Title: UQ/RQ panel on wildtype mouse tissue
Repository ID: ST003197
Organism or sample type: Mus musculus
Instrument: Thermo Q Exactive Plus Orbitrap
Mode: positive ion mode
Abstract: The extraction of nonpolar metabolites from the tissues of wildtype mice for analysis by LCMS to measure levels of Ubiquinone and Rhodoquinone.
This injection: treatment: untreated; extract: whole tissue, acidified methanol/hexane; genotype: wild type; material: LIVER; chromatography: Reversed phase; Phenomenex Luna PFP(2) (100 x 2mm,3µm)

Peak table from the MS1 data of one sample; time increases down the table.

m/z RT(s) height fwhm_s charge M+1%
914.719 350 2.5e4 7 - -
645.452 350 2.0e4 3 - -
635.456 350 1.8e4 24 - -
765.528 350 1.8e4 40 - -
890.680 350 1.6e4 9 - -
601.532 351 2.9e4 7 - -
928.722 351 2.6e4 7 - -
752.511 351 2.2e4 67 - -
703.417 351 2.0e4 8 - -
672.534 351 1.8e4 9 - -
716.555 351 1.7e4 23 - -
932.201 352 2.4e4 5 - -
985.690 352 1.8e4 6 1 59
623.506 352 1.6e4 14 - -
903.756 353 3.7e4 7 1 64
698.431 353 3.4e4 6 1 52
924.767 353 2.7e4 23 - -
983.672 353 2.6e4 6 1 66
796.522 353 1.9e4 37 - -
932.695 353 3.9e4 6 2 69
669.419 353 2.8e4 28 1 36
983.684 353 2.6e4 4 1 65
993.718 353 2.1e4 7 1 59
703.403 353 2.1e4 7 - -
734.568 353 2.0e4 42 - -
764.521 354 2.6e4 83 - -
679.485 354 2.0e4 12 - -
746.563 355 1.9e4 10 - -
863.662 355 2.1e4 17 - -
799.577 355 1.6e4 4 - -
757.580 355 1.6e4 8 - -
914.730 356 3.4e4 7 - -
929.688 356 3.1e4 9 - -
621.437 356 2.4e4 14 - -
906.660 356 2.3e4 21 - -
645.446 356 2.1e4 6 - -
801.600 356 1.9e4 4 1 54
923.771 357 4.4e4 4 - -
887.702 357 3.0e4 14 - -
771.650 357 2.9e4 6 - -
940.739 357 2.7e4 19 - -
673.487 357 2.1e4 9 - -
659.528 357 2.1e4 10 - -
793.573 357 1.7e4 7 - -
805.561 357 1.7e4 63 - -
866.681 357 3.9e4 15 - -
849.702 358 2.4e4 5 1 70
688.529 358 2.0e4 19 - -
723.510 358 1.8e4 29 - -
649.434 358 1.8e4 8 - -
844.743 358 2.2e4 7 - -
644.495 359 2.6e4 15 - -
926.710 359 2.5e4 4 - -
872.766 359 2.4e4 12 - -
672.535 359 2.2e4 6 - -
856.570 359 2.0e4 24 - -
853.750 359 1.8e4 6 - -
788.620 360 2.3e4 4 - -
645.458 360 2.0e4 9 - -
940.729 360 1.9e4 2 - -
703.418 360 1.8e4 42 - -
687.437 360 1.7e4 6 - -
799.567 360 1.7e4 14 - -
951.690 362 2.0e4 6 - -
774.584 362 1.8e4 4 - -
641.356 362 2.0e4 4 - -
673.493 362 1.8e4 10 - -
792.556 362 1.7e4 8 - -
739.510 363 1.6e4 26 - -
830.551 365 1.6e4 4 - -
929.705 365 3.1e4 2 - -
767.535 365 1.9e4 71 - -
796.539 365 1.7e4 6 - -
641.367 366 1.7e4 4 - -
955.716 366 1.7e4 18 - -
788.619 366 2.6e4 63 - -
688.532 366 1.8e4 4 - -
745.560 366 1.8e4 27 - -
666.609 368 4.1e4 30 1 42
614.484 368 1.9e4 29 - -
679.477 368 1.8e4 6 - -
644.504 369 2.6e4 18 - -
942.701 371 2.0e4 8 - -
675.519 371 1.9e4 4 - -
659.529 371 1.8e4 47 - -
775.573 371 1.8e4 23 - -
880.636 371 1.7e4 7 - -
636.591 371 3.1e4 36 - -
657.510 371 2.6e4 53 - -
669.432 371 2.5e4 6 - -
932.688 371 2.4e4 11 - -
600.610 371 2.1e4 20 - -
641.357 371 2.0e4 25 - -
890.667 371 2.0e4 10 - -
801.591 371 1.8e4 7 - -
645.456 372 2.4e4 14 - -
626.584 372 2.2e4 23 - -
673.486 372 2.1e4 8 - -
635.461 372 2.0e4 7 - -
649.442 372 2.0e4 17 - -
